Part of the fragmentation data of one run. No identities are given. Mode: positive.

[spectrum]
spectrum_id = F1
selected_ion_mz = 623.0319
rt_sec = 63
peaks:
pic 393.969 intensité 231 / pic 413.976 intensité 135 / pic 415.971 intensité 149 / pic 455.987 intensité 174 / pic 475.993 intensité 240 / pic 477.990 intensité 409 / pic 540.006 intensité 999 / pic 541.006 intensité 123
pic 558.017 intensité 322 / pic 623.032 intensité 878

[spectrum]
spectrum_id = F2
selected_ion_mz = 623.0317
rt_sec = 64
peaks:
pic 393.970 intensité 215 / pic 413.978 intensité 131 / pic 415.974 intensité 141 / pic 455.987 intensité 195 / pic 475.993 intensité 224 / pic 477.989 intensité 377 / pic 540.006 intensité 999 / pic 541.011 intensité 110
pic 558.017 intensité 314 / pic 623.032 intensité 879

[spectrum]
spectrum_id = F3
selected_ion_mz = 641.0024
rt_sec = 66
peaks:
pic 273.033 intensité 63 / pic 335.116 intensité 52 / pic 482.203 intensité 56 / pic 518.005 intensité 85 / pic 582.014 intensité 109 / pic 601.907 intensité 73 / pic 602.021 intensité 999 / pic 603.031 intensité 53
pic 637.981 intensité 100 / pic 640.998 intensité 90

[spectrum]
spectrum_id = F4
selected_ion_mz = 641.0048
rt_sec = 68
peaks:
pic 300.034 intensité 78 / pic 320.111 intensité 57 / pic 322.168 intensité 57 / pic 369.199 intensité 58 / pic 517.993 intensité 61 / pic 582.011 intensité 78 / pic 602.018 intensité 999 / pic 603.025 intensité 204
pic 631.500 intensité 75 / pic 640.997 intensité 124

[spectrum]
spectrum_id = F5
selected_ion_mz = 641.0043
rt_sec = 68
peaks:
pic 170.975 intensité 71 / pic 247.106 intensité 71 / pic 489.133 intensité 53 / pic 518.011 intensité 73 / pic 539.993 intensité 60 / pic 582.009 intensité 76 / pic 602.022 intensité 999 / pic 603.027 intensité 188
pic 604.034 intensité 97 / pic 641.007 intensité 73

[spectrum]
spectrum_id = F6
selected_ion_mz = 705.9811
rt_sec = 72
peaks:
pic 335.155 intensité 77 / pic 356.098 intensité 74 / pic 374.082 intensité 72 / pic 438.071 intensité 72 / pic 602.020 intensité 525 / pic 622.022 intensité 97 / pic 644.013 intensité 999 / pic 644.995 intensité 126
pic 685.978 intensité 75 / pic 705.984 intensité 365

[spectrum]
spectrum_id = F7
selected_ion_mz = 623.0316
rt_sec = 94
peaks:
pic 331.953 intensité 120 / pic 393.970 intensité 227 / pic 413.975 intensité 132 / pic 415.972 intensité 153 / pic 455.986 intensité 191 / pic 475.992 intensité 238 / pic 477.989 intensité 373 / pic 540.006 intensité 999
pic 558.016 intensité 348 / pic 623.032 intensité 978

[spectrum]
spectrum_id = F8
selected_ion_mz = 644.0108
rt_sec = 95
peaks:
pic 212.966 intensité 63 / pic 329.949 intensité 54 / pic 455.979 intensité 90 / pic 502.002 intensité 67 / pic 562.021 intensité 51 / pic 582.017 intensité 76 / pic 602.020 intensité 562 / pic 603.029 intensité 93
pic 604.010 intensité 67 / pic 644.010 intensité 999

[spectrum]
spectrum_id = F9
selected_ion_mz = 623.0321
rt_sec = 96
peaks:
pic 331.953 intensité 126 / pic 393.970 intensité 248 / pic 413.976 intensité 161 / pic 415.972 intensité 151 / pic 455.986 intensité 195 / pic 475.993 intensité 223 / pic 477.989 intensité 393 / pic 540.006 intensité 999
pic 558.016 intensité 333 / pic 623.032 intensité 872

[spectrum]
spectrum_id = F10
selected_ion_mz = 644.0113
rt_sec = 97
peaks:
pic 184.974 intensité 71 / pic 208.965 intensité 88 / pic 273.009 intensité 73 / pic 455.984 intensité 81 / pic 477.986 intensité 75 / pic 518.001 intensité 101 / pic 602.021 intensité 999 / pic 603.029 intensité 136
pic 637.970 intensité 130 / pic 644.012 intensité 935

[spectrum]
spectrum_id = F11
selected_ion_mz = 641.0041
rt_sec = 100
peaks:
pic 330.985 intensité 43 / pic 331.941 intensité 44 / pic 540.008 intensité 87 / pic 562.008 intensité 50 / pic 582.040 intensité 84 / pic 602.027 intensité 999 / pic 603.029 intensité 186 / pic 604.030 intensité 47
pic 637.972 intensité 50 / pic 641.000 intensité 165

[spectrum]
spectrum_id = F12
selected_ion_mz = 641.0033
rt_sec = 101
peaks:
pic 313.090 intensité 43 / pic 393.971 intensité 56 / pic 421.167 intensité 36 / pic 518.017 intensité 45 / pic 540.008 intensité 48 / pic 562.014 intensité 48 / pic 602.025 intensité 999 / pic 603.028 intensité 138
pic 622.038 intensité 43 / pic 638.955 intensité 40

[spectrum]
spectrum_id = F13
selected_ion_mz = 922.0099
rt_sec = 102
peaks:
pic 232.055 intensité 61 / pic 257.048 intensité 47 / pic 297.126 intensité 69 / pic 303.091 intensité 48 / pic 316.935 intensité 49 / pic 343.118 intensité 52 / pic 497.030 intensité 51 / pic 566.980 intensité 72
pic 622.020 intensité 110 / pic 922.016 intensité 999

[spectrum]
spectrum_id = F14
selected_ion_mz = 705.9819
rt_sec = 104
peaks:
pic 175.112 intensité 72 / pic 582.024 intensité 194 / pic 602.021 intensité 567 / pic 603.014 intensité 83 / pic 644.011 intensité 999 / pic 645.008 intensité 109 / pic 645.170 intensité 73 / pic 657.974 intensité 97
pic 685.968 intensité 100 / pic 705.992 intensité 673

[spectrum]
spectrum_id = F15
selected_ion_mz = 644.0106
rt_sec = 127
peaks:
pic 239.088 intensité 66 / pic 331.954 intensité 67 / pic 373.961 intensité 67 / pic 520.011 intensité 110 / pic 562.013 intensité 84 / pic 581.968 intensité 76 / pic 582.016 intensité 106 / pic 602.026 intensité 999
pic 603.036 intensité 151 / pic 644.009 intensité 839

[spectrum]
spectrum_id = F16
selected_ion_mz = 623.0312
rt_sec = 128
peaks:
pic 393.971 intensité 189 / pic 413.977 intensité 131 / pic 415.972 intensité 126 / pic 455.987 intensité 197 / pic 475.994 intensité 206 / pic 477.989 intensité 358 / pic 540.006 intensité 961 / pic 541.008 intensité 119
pic 558.018 intensité 299 / pic 623.033 intensité 999

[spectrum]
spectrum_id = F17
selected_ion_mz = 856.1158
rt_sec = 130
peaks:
pic 235.119 intensité 66 / pic 236.129 intensité 81 / pic 357.116 intensité 54 / pic 439.107 intensité 61 / pic 524.440 intensité 64 / pic 603.049 intensité 54 / pic 622.023 intensité 129 / pic 644.014 intensité 999
pic 645.016 intensité 126 / pic 695.947 intensité 60

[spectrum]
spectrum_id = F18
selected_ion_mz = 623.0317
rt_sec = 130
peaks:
pic 393.970 intensité 225 / pic 413.976 intensité 151 / pic 415.972 intensité 148 / pic 455.986 intensité 209 / pic 475.993 intensité 215 / pic 477.989 intensité 390 / pic 540.005 intensité 999 / pic 541.008 intensité 118
pic 558.017 intensité 339 / pic 623.032 intensité 964

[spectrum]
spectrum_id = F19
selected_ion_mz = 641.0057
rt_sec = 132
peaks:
pic 99.041 intensité 60 / pic 188.017 intensité 50 / pic 288.933 intensité 63 / pic 299.959 intensité 54 / pic 331.008 intensité 63 / pic 378.044 intensité 53 / pic 540.010 intensité 95 / pic 582.024 intensité 107
pic 602.023 intensité 999 / pic 603.019 intensité 158

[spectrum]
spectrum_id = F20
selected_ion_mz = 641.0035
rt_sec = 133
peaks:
pic 255.057 intensité 35 / pic 401.157 intensité 48 / pic 518.008 intensité 59 / pic 538.008 intensité 74 / pic 540.018 intensité 42 / pic 582.013 intensité 84 / pic 602.021 intensité 999 / pic 603.023 intensité 180
pic 622.025 intensité 38 / pic 641.008 intensité 131

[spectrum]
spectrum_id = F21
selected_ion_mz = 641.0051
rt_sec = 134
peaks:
pic 192.009 intensité 60 / pic 192.035 intensité 69 / pic 451.091 intensité 58 / pic 477.983 intensité 60 / pic 518.008 intensité 61 / pic 540.019 intensité 88 / pic 582.007 intensité 163 / pic 602.022 intensité 999
pic 603.024 intensité 128 / pic 637.981 intensité 127

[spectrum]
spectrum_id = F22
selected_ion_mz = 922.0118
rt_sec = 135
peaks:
pic 147.115 intensité 64 / pic 293.180 intensité 60 / pic 301.072 intensité 333 / pic 302.071 intensité 86 / pic 305.130 intensité 68 / pic 521.121 intensité 52 / pic 576.061 intensité 58 / pic 634.121 intensité 75
pic 644.001 intensité 68 / pic 922.015 intensité 999

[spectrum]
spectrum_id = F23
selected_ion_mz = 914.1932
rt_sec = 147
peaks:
pic 291.158 intensité 77 / pic 292.160 intensité 34 / pic 293.172 intensité 999 / pic 294.173 intensité 176 / pic 295.183 intensité 119 / pic 644.010 intensité 155 / pic 645.022 intensité 38

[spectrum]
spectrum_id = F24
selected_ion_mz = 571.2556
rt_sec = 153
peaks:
pic 226.020 intensité 34 / pic 293.171 intensité 845 / pic 294.176 intensité 211 / pic 295.074 intensité 38 / pic 301.073 intensité 999 / pic 302.075 intensité 147 / pic 303.074 intensité 49

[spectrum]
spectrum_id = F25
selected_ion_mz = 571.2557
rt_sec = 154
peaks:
pic 205.071 intensité 31 / pic 281.100 intensité 31 / pic 291.155 intensité 62 / pic 293.135 intensité 64 / pic 293.170 intensité 783 / pic 294.173 intensité 125 / pic 297.131 intensité 41 / pic 301.074 intensité 999
pic 302.076 intensité 176 / pic 303.067 intensité 38

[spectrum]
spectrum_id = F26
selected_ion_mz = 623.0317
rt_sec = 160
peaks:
pic 393.971 intensité 207 / pic 413.976 intensité 151 / pic 415.972 intensité 155 / pic 455.987 intensité 188 / pic 475.992 intensité 223 / pic 477.989 intensité 384 / pic 540.006 intensité 999 / pic 541.008 intensité 121
pic 558.017 intensité 341 / pic 623.032 intensité 928

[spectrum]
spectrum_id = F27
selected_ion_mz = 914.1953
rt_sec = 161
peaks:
pic 291.158 intensité 104 / pic 293.172 intensité 999 / pic 294.175 intensité 239 / pic 295.181 intensité 34 / pic 644.011 intensité 63

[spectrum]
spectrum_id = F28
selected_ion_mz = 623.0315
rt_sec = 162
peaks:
pic 331.953 intensité 126 / pic 393.970 intensité 230 / pic 413.976 intensité 160 / pic 415.972 intensité 162 / pic 455.987 intensité 202 / pic 475.994 intensité 249 / pic 477.989 intensité 372 / pic 540.006 intensité 999
pic 558.017 intensité 334 / pic 623.032 intensité 973

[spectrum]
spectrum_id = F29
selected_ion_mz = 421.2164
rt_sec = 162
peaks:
pic 133.050 intensité 143 / pic 144.102 intensité 828 / pic 203.067 intensité 124 / pic 216.125 intensité 104 / pic 217.123 intensité 105 / pic 220.098 intensité 112 / pic 262.128 intensité 999 / pic 263.133 intensité 183
pic 276.142 intensité 133 / pic 419.169 intensité 122

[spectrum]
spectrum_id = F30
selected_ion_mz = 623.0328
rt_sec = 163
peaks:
pic 331.953 intensité 129 / pic 393.970 intensité 242 / pic 413.977 intensité 155 / pic 415.972 intensité 139 / pic 455.988 intensité 202 / pic 475.994 intensité 243 / pic 477.990 intensité 387 / pic 540.007 intensité 999
pic 558.018 intensité 342 / pic 623.034 intensité 945

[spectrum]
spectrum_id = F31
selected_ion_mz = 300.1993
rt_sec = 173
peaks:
pic 99.046 intensité 75 / pic 102.093 intensité 586 / pic 123.118 intensité 419 / pic 143.120 intensité 143 / pic 145.050 intensité 221 / pic 159.065 intensité 220 / pic 202.107 intensité 999 / pic 203.111 intensité 96
pic 216.123 intensité 710 / pic 217.127 intensité 78

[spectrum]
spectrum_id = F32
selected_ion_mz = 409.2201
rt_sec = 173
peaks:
pic 140.072 intensité 145 / pic 143.086 intensité 151 / pic 164.033 intensité 182 / pic 219.114 intensité 146 / pic 220.096 intensité 188 / pic 232.101 intensité 140 / pic 259.074 intensité 181 / pic 276.087 intensité 152
pic 407.193 intensité 149 / pic 409.221 intensité 999

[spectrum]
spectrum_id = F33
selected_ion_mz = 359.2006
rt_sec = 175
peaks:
pic 116.071 intensité 95 / pic 166.060 intensité 214 / pic 200.142 intensité 95 / pic 201.125 intensité 999 / pic 202.126 intensité 105 / pic 213.123 intensité 123 / pic 220.106 intensité 138 / pic 233.141 intensité 111
pic 261.135 intensité 139 / pic 295.139 intensité 165

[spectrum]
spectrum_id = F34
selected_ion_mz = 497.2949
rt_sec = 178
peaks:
pic 116.072 intensité 72 / pic 138.056 intensité 58 / pic 144.104 intensité 655 / pic 145.105 intensité 87 / pic 213.125 intensité 999 / pic 214.125 intensité 132 / pic 215.136 intensité 62 / pic 221.082 intensité 79
pic 257.185 intensité 89 / pic 495.243 intensité 68

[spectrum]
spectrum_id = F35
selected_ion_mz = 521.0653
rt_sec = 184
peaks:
pic 120.082 intensité 163 / pic 133.048 intensité 152 / pic 205.021 intensité 197 / pic 276.137 intensité 134 / pic 291.058 intensité 153 / pic 313.077 intensité 272 / pic 429.125 intensité 540 / pic 430.126 intensité 183
pic 455.101 intensité 187 / pic 521.067 intensité 999

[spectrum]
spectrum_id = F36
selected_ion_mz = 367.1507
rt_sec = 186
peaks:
pic 102.095 intensité 44 / pic 151.040 intensité 47 / pic 178.049 intensité 30 / pic 190.051 intensité 208 / pic 208.061 intensité 999 / pic 209.065 intensité 148 / pic 218.046 intensité 101

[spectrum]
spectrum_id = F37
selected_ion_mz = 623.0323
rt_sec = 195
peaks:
pic 393.971 intensité 229 / pic 413.976 intensité 143 / pic 415.972 intensité 144 / pic 455.987 intensité 216 / pic 475.994 intensité 242 / pic 477.989 intensité 369 / pic 540.006 intensité 999 / pic 541.009 intensité 125
pic 558.016 intensité 345 / pic 623.032 intensité 908

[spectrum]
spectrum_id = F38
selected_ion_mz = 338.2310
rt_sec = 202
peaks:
pic 100.114 intensité 999 / pic 101.117 intensité 147 / pic 120.082 intensité 377 / pic 175.119 intensité 583 / pic 185.103 intensité 382 / pic 227.178 intensité 115 / pic 233.164 intensité 525 / pic 261.159 intensité 300
pic 271.178 intensité 137 / pic 288.203 intensité 354

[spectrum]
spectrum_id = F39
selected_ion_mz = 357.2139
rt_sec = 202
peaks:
pic 114.126 intensité 157 / pic 115.044 intensité 99 / pic 123.116 intensité 118 / pic 145.051 intensité 116 / pic 159.066 intensité 422 / pic 202.108 intensité 745 / pic 216.123 intensité 999 / pic 217.125 intensité 196
pic 316.039 intensité 120 / pic 324.225 intensité 106

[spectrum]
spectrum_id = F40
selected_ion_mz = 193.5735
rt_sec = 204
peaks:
pic 107.928 intensité 422 / pic 117.066 intensité 606 / pic 127.016 intensité 441 / pic 136.020 intensité 301 / pic 136.082 intensité 330 / pic 154.038 intensité 470 / pic 155.048 intensité 378 / pic 182.065 intensité 999
pic 184.985 intensité 310 / pic 187.150 intensité 325

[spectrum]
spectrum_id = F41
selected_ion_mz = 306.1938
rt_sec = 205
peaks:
pic 124.079 intensité 639 / pic 132.103 intensité 960 / pic 172.044 intensité 649 / pic 178.155 intensité 603 / pic 189.099 intensité 723 / pic 190.047 intensité 684 / pic 252.097 intensité 629 / pic 254.118 intensité 652
pic 266.120 intensité 775 / pic 291.106 intensité 999

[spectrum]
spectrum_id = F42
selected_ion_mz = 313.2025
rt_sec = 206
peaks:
pic 100.113 intensité 771 / pic 101.122 intensité 105 / pic 146.117 intensité 999 / pic 172.042 intensité 140 / pic 173.127 intensité 123 / pic 190.047 intensité 151 / pic 200.142 intensité 228 / pic 254.117 intensité 161
pic 309.120 intensité 320 / pic 311.182 intensité 156

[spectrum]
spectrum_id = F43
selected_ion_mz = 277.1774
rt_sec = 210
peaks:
pic 157.103 intensité 52 / pic 159.117 intensité 77 / pic 166.049 intensité 462 / pic 173.130 intensité 53 / pic 178.049 intensité 999 / pic 179.053 intensité 55 / pic 181.099 intensité 46 / pic 202.107 intensité 47
pic 234.114 intensité 196 / pic 277.178 intensité 820

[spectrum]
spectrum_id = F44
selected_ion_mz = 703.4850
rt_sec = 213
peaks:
pic 114.128 intensité 636 / pic 175.118 intensité 137 / pic 178.090 intensité 98 / pic 185.105 intensité 153 / pic 234.111 intensité 129 / pic 289.191 intensité 202 / pic 402.274 intensité 412 / pic 403.282 intensité 119
pic 529.375 intensité 230 / pic 703.490 intensité 999

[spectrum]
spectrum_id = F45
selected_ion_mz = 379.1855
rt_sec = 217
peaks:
pic 135.119 intensité 42 / pic 166.053 intensité 111 / pic 178.052 intensité 186 / pic 204.062 intensité 53 / pic 220.098 intensité 999 / pic 221.101 intensité 103 / pic 222.077 intensité 69 / pic 223.110 intensité 37
pic 234.113 intensité 227 / pic 235.121 intensité 43

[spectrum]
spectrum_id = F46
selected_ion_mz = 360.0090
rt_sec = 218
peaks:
pic 101.115 intensité 109 / pic 114.131 intensité 239 / pic 120.079 intensité 195 / pic 128.146 intensité 999 / pic 175.122 intensité 356 / pic 185.104 intensité 310 / pic 233.162 intensité 268 / pic 261.170 intensité 117
pic 302.220 intensité 195 / pic 341.211 intensité 145

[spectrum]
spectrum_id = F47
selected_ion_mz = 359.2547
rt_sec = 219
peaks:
pic 100.115 intensité 438 / pic 114.129 intensité 341 / pic 120.082 intensité 203 / pic 128.144 intensité 999 / pic 175.119 intensité 419 / pic 185.103 intensité 166 / pic 233.164 intensité 236 / pic 261.158 intensité 122
pic 285.192 intensité 130 / pic 302.218 intensité 197

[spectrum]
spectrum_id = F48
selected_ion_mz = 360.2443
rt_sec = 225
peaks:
pic 100.114 intensité 482 / pic 114.129 intensité 999 / pic 120.082 intensité 403 / pic 128.145 intensité 412 / pic 156.102 intensité 145 / pic 174.088 intensité 219 / pic 175.117 intensité 229 / pic 185.103 intensité 264
pic 233.163 intensité 250 / pic 302.216 intensité 348

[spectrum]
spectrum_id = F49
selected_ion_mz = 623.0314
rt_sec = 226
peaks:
pic 393.971 intensité 221 / pic 413.976 intensité 150 / pic 415.972 intensité 129 / pic 455.987 intensité 198 / pic 475.995 intensité 221 / pic 477.989 intensité 370 / pic 540.006 intensité 999 / pic 541.009 intensité 137
pic 558.017 intensité 328 / pic 623.033 intensité 911

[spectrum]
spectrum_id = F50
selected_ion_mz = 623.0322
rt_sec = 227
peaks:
pic 393.970 intensité 249 / pic 413.977 intensité 164 / pic 415.971 intensité 127 / pic 455.986 intensité 208 / pic 475.993 intensité 220 / pic 477.988 intensité 404 / pic 540.006 intensité 999 / pic 541.007 intensité 132
pic 558.016 intensité 330 / pic 623.032 intensité 959

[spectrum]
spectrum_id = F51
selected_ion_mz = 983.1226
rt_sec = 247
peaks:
pic 503.055 intensité 999 / pic 504.056 intensité 282 / pic 505.059 intensité 124

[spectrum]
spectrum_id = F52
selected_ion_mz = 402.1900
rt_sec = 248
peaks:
pic 145.066 intensité 360 / pic 147.078 intensité 78 / pic 199.078 intensité 87 / pic 241.098 intensité 274 / pic 253.157 intensité 245 / pic 281.150 intensité 68 / pic 299.129 intensité 119 / pic 299.163 intensité 999
pic 300.166 intensité 219 / pic 327.158 intensité 136

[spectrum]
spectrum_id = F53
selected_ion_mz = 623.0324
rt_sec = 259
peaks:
pic 331.955 intensité 126 / pic 393.971 intensité 267 / pic 413.978 intensité 139 / pic 415.973 intensité 142 / pic 455.988 intensité 189 / pic 475.996 intensité 256 / pic 477.990 intensité 398 / pic 540.008 intensité 999
pic 558.019 intensité 325 / pic 623.033 intensité 879

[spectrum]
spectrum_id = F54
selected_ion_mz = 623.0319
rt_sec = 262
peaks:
pic 393.970 intensité 200 / pic 413.975 intensité 123 / pic 415.973 intensité 121 / pic 455.987 intensité 180 / pic 475.994 intensité 219 / pic 477.989 intensité 353 / pic 540.006 intensité 943 / pic 541.008 intensité 110
pic 558.018 intensité 354 / pic 623.031 intensité 999

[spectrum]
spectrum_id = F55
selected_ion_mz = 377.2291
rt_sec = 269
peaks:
pic 109.101 intensité 95 / pic 139.114 intensité 81 / pic 189.043 intensité 77 / pic 203.143 intensité 75 / pic 246.100 intensité 88 / pic 254.172 intensité 85 / pic 269.051 intensité 85 / pic 327.136 intensité 79
pic 375.214 intensité 79 / pic 377.226 intensité 999

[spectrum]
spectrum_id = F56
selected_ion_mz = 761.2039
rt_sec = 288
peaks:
pic 178.063 intensité 999 / pic 179.066 intensité 134 / pic 194.082 intensité 105 / pic 217.123 intensité 118 / pic 231.015 intensité 811 / pic 251.067 intensité 544 / pic 262.095 intensité 112 / pic 263.102 intensité 178
pic 531.195 intensité 206 / pic 668.252 intensité 235

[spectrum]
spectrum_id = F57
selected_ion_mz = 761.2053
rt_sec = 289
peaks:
pic 178.063 intensité 999 / pic 179.068 intensité 124 / pic 205.062 intensité 181 / pic 217.126 intensité 93 / pic 231.015 intensité 634 / pic 251.065 intensité 417 / pic 262.092 intensité 98 / pic 263.104 intensité 158
pic 531.198 intensité 173 / pic 668.257 intensité 152

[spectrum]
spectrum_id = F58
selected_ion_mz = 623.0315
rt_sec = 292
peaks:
pic 393.970 intensité 235 / pic 413.977 intensité 151 / pic 415.973 intensité 150 / pic 455.986 intensité 215 / pic 475.994 intensité 235 / pic 477.989 intensité 433 / pic 540.005 intensité 999 / pic 541.008 intensité 130
pic 558.018 intensité 331 / pic 623.032 intensité 998

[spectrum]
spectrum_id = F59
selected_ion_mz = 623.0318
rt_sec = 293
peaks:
pic 393.970 intensité 227 / pic 413.977 intensité 142 / pic 415.971 intensité 132 / pic 455.986 intensité 204 / pic 475.994 intensité 220 / pic 477.990 intensité 385 / pic 540.006 intensité 999 / pic 541.010 intensité 130
pic 558.016 intensité 321 / pic 623.032 intensité 995

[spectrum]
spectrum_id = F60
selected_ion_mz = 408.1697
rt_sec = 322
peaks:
pic 121.029 intensité 270 / pic 149.061 intensité 999 / pic 150.064 intensité 94 / pic 167.071 intensité 96 / pic 217.084 intensité 120 / pic 241.038 intensité 83 / pic 259.048 intensité 451 / pic 287.080 intensité 191
pic 315.111 intensité 449 / pic 316.115 intensité 86

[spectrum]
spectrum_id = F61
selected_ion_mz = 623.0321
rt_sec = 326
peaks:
pic 331.952 intensité 132 / pic 393.971 intensité 259 / pic 413.976 intensité 145 / pic 415.973 intensité 140 / pic 455.987 intensité 216 / pic 475.993 intensité 213 / pic 477.989 intensité 402 / pic 540.006 intensité 999
pic 558.018 intensité 347 / pic 623.033 intensité 954

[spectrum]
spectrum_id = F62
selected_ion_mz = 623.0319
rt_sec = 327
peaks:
pic 331.953 intensité 99 / pic 393.970 intensité 231 / pic 413.978 intensité 127 / pic 415.973 intensité 124 / pic 455.989 intensité 186 / pic 475.994 intensité 195 / pic 477.990 intensité 382 / pic 540.006 intensité 889
pic 558.016 intensité 306 / pic 623.032 intensité 999

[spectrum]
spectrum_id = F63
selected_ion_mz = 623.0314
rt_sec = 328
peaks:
pic 393.969 intensité 209 / pic 413.978 intensité 142 / pic 415.971 intensité 127 / pic 455.987 intensité 187 / pic 475.993 intensité 228 / pic 477.989 intensité 395 / pic 540.006 intensité 999 / pic 541.008 intensité 117
pic 558.018 intensité 340 / pic 623.032 intensité 862

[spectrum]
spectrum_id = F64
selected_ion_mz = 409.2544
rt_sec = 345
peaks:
pic 169.048 intensité 537 / pic 209.114 intensité 125 / pic 225.111 intensité 110 / pic 239.087 intensité 88 / pic 280.164 intensité 291 / pic 293.171 intensité 96 / pic 321.169 intensité 999 / pic 322.174 intensité 118
pic 397.226 intensité 124 / pic 398.228 intensité 88

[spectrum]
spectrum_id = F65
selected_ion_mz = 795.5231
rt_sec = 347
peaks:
pic 156.038 intensité 81 / pic 169.047 intensité 95 / pic 269.135 intensité 60 / pic 280.165 intensité 565 / pic 281.137 intensité 219 / pic 281.168 intensité 95 / pic 321.167 intensité 999 / pic 322.170 intensité 143
pic 409.252 intensité 445 / pic 410.255 intensité 104

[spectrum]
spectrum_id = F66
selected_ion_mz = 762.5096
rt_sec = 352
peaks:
pic 184.075 intensité 7 / pic 313.272 intensité 20 / pic 391.247 intensité 8 / pic 395.259 intensité 9 / pic 447.287 intensité 6 / pic 495.294 intensité 22 / pic 508.348 intensité 7 / pic 617.417 intensité 8
pic 744.501 intensité 13 / pic 762.509 intensité 999

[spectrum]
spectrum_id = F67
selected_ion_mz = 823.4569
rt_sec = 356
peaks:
pic 128.071 intensité 72 / pic 257.113 intensité 999 / pic 258.116 intensité 167 / pic 284.161 intensité 156 / pic 342.202 intensité 153 / pic 369.214 intensité 192 / pic 370.198 intensité 874 / pic 371.200 intensité 222
pic 455.250 intensité 500 / pic 456.253 intensité 124

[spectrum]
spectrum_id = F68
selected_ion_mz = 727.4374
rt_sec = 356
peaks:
pic 201.160 intensité 358 / pic 257.113 intensité 859 / pic 270.145 intensité 152 / pic 369.212 intensité 224 / pic 370.197 intensité 999 / pic 371.199 intensité 202 / pic 455.250 intensité 809 / pic 456.252 intensité 299
pic 631.415 intensité 545 / pic 632.419 intensité 255

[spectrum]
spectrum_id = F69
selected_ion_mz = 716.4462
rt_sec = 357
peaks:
pic 201.160 intensité 248 / pic 257.113 intensité 946 / pic 284.160 intensité 262 / pic 324.227 intensité 305 / pic 369.213 intensité 644 / pic 370.197 intensité 999 / pic 371.201 intensité 176 / pic 409.280 intensité 472
pic 455.250 intensité 707 / pic 456.252 intensité 181

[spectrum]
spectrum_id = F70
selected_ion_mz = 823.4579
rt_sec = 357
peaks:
pic 128.071 intensité 203 / pic 256.129 intensité 903 / pic 257.113 intensité 999 / pic 284.163 intensité 167 / pic 342.202 intensité 152 / pic 369.214 intensité 947 / pic 370.201 intensité 822 / pic 371.198 intensité 179
pic 454.265 intensité 402 / pic 455.255 intensité 414

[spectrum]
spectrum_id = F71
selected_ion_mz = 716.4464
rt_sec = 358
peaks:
pic 201.159 intensité 237 / pic 257.113 intensité 999 / pic 284.160 intensité 331 / pic 324.226 intensité 330 / pic 342.207 intensité 171 / pic 369.210 intensité 624 / pic 370.197 intensité 948 / pic 371.195 intensité 213
pic 409.281 intensité 540 / pic 455.248 intensité 490

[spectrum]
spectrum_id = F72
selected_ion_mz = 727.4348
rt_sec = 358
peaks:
pic 256.130 intensité 764 / pic 257.116 intensité 361 / pic 284.160 intensité 220 / pic 324.232 intensité 194 / pic 369.214 intensité 999 / pic 370.211 intensité 490 / pic 409.284 intensité 338 / pic 454.265 intensité 347
pic 455.259 intensité 404 / pic 456.259 intensité 173

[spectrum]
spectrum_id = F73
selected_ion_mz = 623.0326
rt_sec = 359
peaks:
pic 211.144 intensité 173 / pic 324.227 intensité 199 / pic 393.970 intensité 214 / pic 413.976 intensité 144 / pic 455.987 intensité 233 / pic 475.994 intensité 194 / pic 477.988 intensité 359 / pic 540.006 intensité 994
pic 558.016 intensité 362 / pic 623.032 intensité 999

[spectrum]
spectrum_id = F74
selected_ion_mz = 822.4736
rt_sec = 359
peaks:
pic 256.128 intensité 999 / pic 257.112 intensité 264 / pic 284.158 intensité 55 / pic 341.224 intensité 99 / pic 369.213 intensité 985 / pic 370.203 intensité 235 / pic 433.236 intensité 105 / pic 454.265 intensité 402
pic 455.264 intensité 187 / pic 476.271 intensité 81

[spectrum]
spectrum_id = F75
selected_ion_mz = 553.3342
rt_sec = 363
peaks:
pic 101.072 intensité 134 / pic 128.072 intensité 114 / pic 214.153 intensité 67 / pic 228.132 intensité 43 / pic 256.129 intensité 999 / pic 257.132 intensité 129 / pic 341.219 intensité 58 / pic 369.212 intensité 227
pic 370.215 intensité 42 / pic 468.281 intensité 43

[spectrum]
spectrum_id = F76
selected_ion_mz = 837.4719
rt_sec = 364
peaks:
pic 270.145 intensité 353 / pic 271.129 intensité 999 / pic 272.131 intensité 154 / pic 284.159 intensité 146 / pic 369.214 intensité 165 / pic 383.228 intensité 295 / pic 384.213 intensité 659 / pic 385.214 intensité 141
pic 468.281 intensité 176 / pic 469.264 intensité 466

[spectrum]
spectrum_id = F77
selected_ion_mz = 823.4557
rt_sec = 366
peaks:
pic 128.070 intensité 65 / pic 257.113 intensité 999 / pic 258.117 intensité 107 / pic 284.159 intensité 168 / pic 342.202 intensité 152 / pic 369.213 intensité 150 / pic 370.198 intensité 967 / pic 371.201 intensité 162
pic 455.249 intensité 534 / pic 456.253 intensité 144

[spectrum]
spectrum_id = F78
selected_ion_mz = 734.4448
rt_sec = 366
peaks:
pic 215.176 intensité 394 / pic 257.113 intensité 840 / pic 270.145 intensité 244 / pic 369.215 intensité 253 / pic 370.197 intensité 999 / pic 371.202 intensité 239 / pic 455.250 intensité 895 / pic 456.253 intensité 197
pic 645.430 intensité 513 / pic 646.433 intensité 212

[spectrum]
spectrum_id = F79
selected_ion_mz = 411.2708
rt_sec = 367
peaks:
pic 139.037 intensité 35 / pic 156.039 intensité 82 / pic 169.048 intensité 88 / pic 255.231 intensité 101 / pic 281.135 intensité 999 / pic 282.140 intensité 145 / pic 312.289 intensité 133

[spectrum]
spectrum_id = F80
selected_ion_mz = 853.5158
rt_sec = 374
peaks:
pic 296.196 intensité 176 / pic 355.197 intensité 348 / pic 381.249 intensité 269 / pic 440.249 intensité 626 / pic 509.307 intensité 178 / pic 612.408 intensité 999 / pic 613.410 intensité 353 / pic 653.362 intensité 517
pic 724.398 intensité 227 / pic 809.452 intensité 316

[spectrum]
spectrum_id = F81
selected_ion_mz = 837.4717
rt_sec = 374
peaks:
pic 142.088 intensité 88 / pic 271.128 intensité 999 / pic 272.131 intensité 137 / pic 284.161 intensité 131 / pic 356.218 intensité 122 / pic 369.212 intensité 176 / pic 384.211 intensité 749 / pic 385.216 intensité 125
pic 469.266 intensité 473 / pic 470.271 intensité 146

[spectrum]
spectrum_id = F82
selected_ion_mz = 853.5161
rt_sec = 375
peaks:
pic 256.128 intensité 206 / pic 296.197 intensité 228 / pic 355.197 intensité 423 / pic 381.249 intensité 355 / pic 440.249 intensité 755 / pic 612.407 intensité 999 / pic 613.410 intensité 370 / pic 653.361 intensité 569
pic 724.399 intensité 207 / pic 809.451 intensité 297

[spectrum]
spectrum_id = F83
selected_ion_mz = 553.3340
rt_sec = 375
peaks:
pic 101.073 intensité 141 / pic 128.072 intensité 147 / pic 214.155 intensité 67 / pic 242.144 intensité 38 / pic 256.131 intensité 999 / pic 257.135 intensité 135 / pic 258.132 intensité 39 / pic 341.215 intensité 71
pic 369.212 intensité 288 / pic 370.213 intensité 44

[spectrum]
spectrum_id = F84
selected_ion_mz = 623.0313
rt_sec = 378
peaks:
pic 211.144 intensité 149 / pic 324.227 intensité 183 / pic 393.970 intensité 179 / pic 415.971 intensité 133 / pic 455.988 intensité 177 / pic 475.994 intensité 210 / pic 477.989 intensité 343 / pic 540.007 intensité 882
pic 558.016 intensité 299 / pic 623.032 intensité 999

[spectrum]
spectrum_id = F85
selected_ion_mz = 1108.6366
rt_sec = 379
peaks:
pic 355.197 intensité 402 / pic 440.249 intensité 999 / pic 441.251 intensité 214 / pic 568.308 intensité 232 / pic 667.378 intensité 913 / pic 668.378 intensité 324 / pic 738.414 intensité 351 / pic 739.416 intensité 121
pic 823.470 intensité 388 / pic 824.466 intensité 189

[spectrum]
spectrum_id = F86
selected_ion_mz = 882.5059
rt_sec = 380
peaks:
pic 184.073 intensité 999 / pic 185.076 intensité 91 / pic 355.198 intensité 36 / pic 440.252 intensité 56 / pic 634.385 intensité 53 / pic 667.374 intensité 35 / pic 879.496 intensité 63 / pic 879.539 intensité 55
pic 880.001 intensité 54 / pic 882.505 intensité 404

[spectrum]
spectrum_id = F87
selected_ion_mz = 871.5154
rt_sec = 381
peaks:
pic 256.128 intensité 108 / pic 296.197 intensité 122 / pic 355.197 intensité 258 / pic 440.250 intensité 451 / pic 648.406 intensité 999 / pic 649.408 intensité 350 / pic 653.360 intensité 343 / pic 654.361 intensité 121
pic 724.399 intensité 146 / pic 809.453 intensité 244

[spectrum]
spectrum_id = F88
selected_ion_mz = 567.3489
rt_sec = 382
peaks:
pic 101.073 intensité 171 / pic 114.091 intensité 99 / pic 142.087 intensité 200 / pic 214.155 intensité 108 / pic 242.150 intensité 166 / pic 270.145 intensité 999 / pic 271.152 intensité 84 / pic 383.229 intensité 223
pic 384.234 intensité 54 / pic 482.298 intensité 49

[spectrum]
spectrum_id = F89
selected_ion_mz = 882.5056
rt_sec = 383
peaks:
pic 184.074 intensité 999 / pic 185.079 intensité 102 / pic 296.196 intensité 47 / pic 355.200 intensité 55 / pic 385.210 intensité 49 / pic 440.252 intensité 95 / pic 626.416 intensité 44 / pic 648.402 intensité 82
pic 649.405 intensité 96 / pic 882.508 intensité 82

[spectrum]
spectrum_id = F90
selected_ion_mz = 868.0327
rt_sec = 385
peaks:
pic 296.198 intensité 254 / pic 355.198 intensité 511 / pic 381.250 intensité 370 / pic 440.251 intensité 772 / pic 442.264 intensité 236 / pic 454.266 intensité 250 / pic 626.424 intensité 999 / pic 627.424 intensité 354
pic 667.378 intensité 697 / pic 823.468 intensité 251

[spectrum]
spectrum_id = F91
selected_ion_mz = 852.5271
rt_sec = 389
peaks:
pic 296.197 intensité 282 / pic 355.197 intensité 571 / pic 381.249 intensité 457 / pic 440.248 intensité 855 / pic 509.309 intensité 268 / pic 612.407 intensité 287 / pic 626.423 intensité 999 / pic 627.427 intensité 377
pic 653.362 intensité 462 / pic 809.451 intensité 292

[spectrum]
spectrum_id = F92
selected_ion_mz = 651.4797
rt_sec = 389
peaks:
pic 207.099 intensité 999 / pic 208.102 intensité 104 / pic 319.224 intensité 31 / pic 337.234 intensité 382 / pic 338.237 intensité 75

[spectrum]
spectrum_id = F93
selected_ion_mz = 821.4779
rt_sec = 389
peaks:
pic 142.087 intensité 114 / pic 268.166 intensité 195 / pic 271.129 intensité 999 / pic 272.132 intensité 139 / pic 353.217 intensité 118 / pic 356.217 intensité 135 / pic 384.212 intensité 756 / pic 385.215 intensité 159
pic 469.264 intensité 481 / pic 470.267 intensité 120

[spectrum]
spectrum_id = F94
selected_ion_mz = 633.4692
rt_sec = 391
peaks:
pic 207.099 intensité 187 / pic 319.224 intensité 999 / pic 320.228 intensité 267 / pic 321.232 intensité 30 / pic 337.234 intensité 37

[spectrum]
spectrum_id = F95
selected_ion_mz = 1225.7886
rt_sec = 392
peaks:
pic 183.147 intensité 33 / pic 341.198 intensité 27 / pic 343.228 intensité 22 / pic 345.159 intensité 24 / pic 384.210 intensité 39 / pic 469.262 intensité 59 / pic 483.288 intensité 55 / pic 533.290 intensité 23
pic 1221.999 intensité 26 / pic 1225.804 intensité 999

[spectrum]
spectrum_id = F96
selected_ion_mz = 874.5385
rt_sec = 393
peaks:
pic 256.130 intensité 201 / pic 296.197 intensité 204 / pic 355.199 intensité 237 / pic 369.214 intensité 276 / pic 381.248 intensité 311 / pic 454.266 intensité 999 / pic 455.269 intensité 232 / pic 626.426 intensité 677
pic 627.428 intensité 324 / pic 681.394 intensité 477

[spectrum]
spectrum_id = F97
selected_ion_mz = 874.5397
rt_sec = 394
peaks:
pic 256.129 intensité 169 / pic 355.197 intensité 539 / pic 381.249 intensité 226 / pic 454.265 intensité 999 / pic 455.268 intensité 240 / pic 626.423 intensité 761 / pic 627.427 intensité 270 / pic 681.392 intensité 487
pic 682.396 intensité 170 / pic 837.481 intensité 154

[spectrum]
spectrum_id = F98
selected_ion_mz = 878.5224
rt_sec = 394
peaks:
pic 184.073 intensité 276 / pic 256.130 intensité 239 / pic 355.198 intensité 471 / pic 381.250 intensité 226 / pic 454.266 intensité 999 / pic 455.268 intensité 342 / pic 626.423 intensité 500 / pic 627.427 intensité 308
pic 648.406 intensité 318 / pic 681.393 intensité 392

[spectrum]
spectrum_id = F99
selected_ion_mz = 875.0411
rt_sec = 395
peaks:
pic 256.130 intensité 236 / pic 296.197 intensité 200 / pic 355.197 intensité 623 / pic 381.249 intensité 310 / pic 442.265 intensité 180 / pic 454.265 intensité 999 / pic 455.269 intensité 262 / pic 626.425 intensité 681
pic 627.426 intensité 245 / pic 681.393 intensité 428

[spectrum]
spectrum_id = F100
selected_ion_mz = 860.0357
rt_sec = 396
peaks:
pic 296.197 intensité 333 / pic 355.199 intensité 668 / pic 381.250 intensité 493 / pic 440.249 intensité 999 / pic 454.266 intensité 376 / pic 509.306 intensité 283 / pic 626.421 intensité 966 / pic 627.427 intensité 493
pic 667.377 intensité 668 / pic 668.386 intensité 280

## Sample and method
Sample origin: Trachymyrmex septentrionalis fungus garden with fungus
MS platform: maXis
Run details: method: C18 reverse phase, ESI positive, maXis Q-TOF; material: fungus garden; strain: JKS1884; extract: dichloromethane-methanol 2:1
Dataset: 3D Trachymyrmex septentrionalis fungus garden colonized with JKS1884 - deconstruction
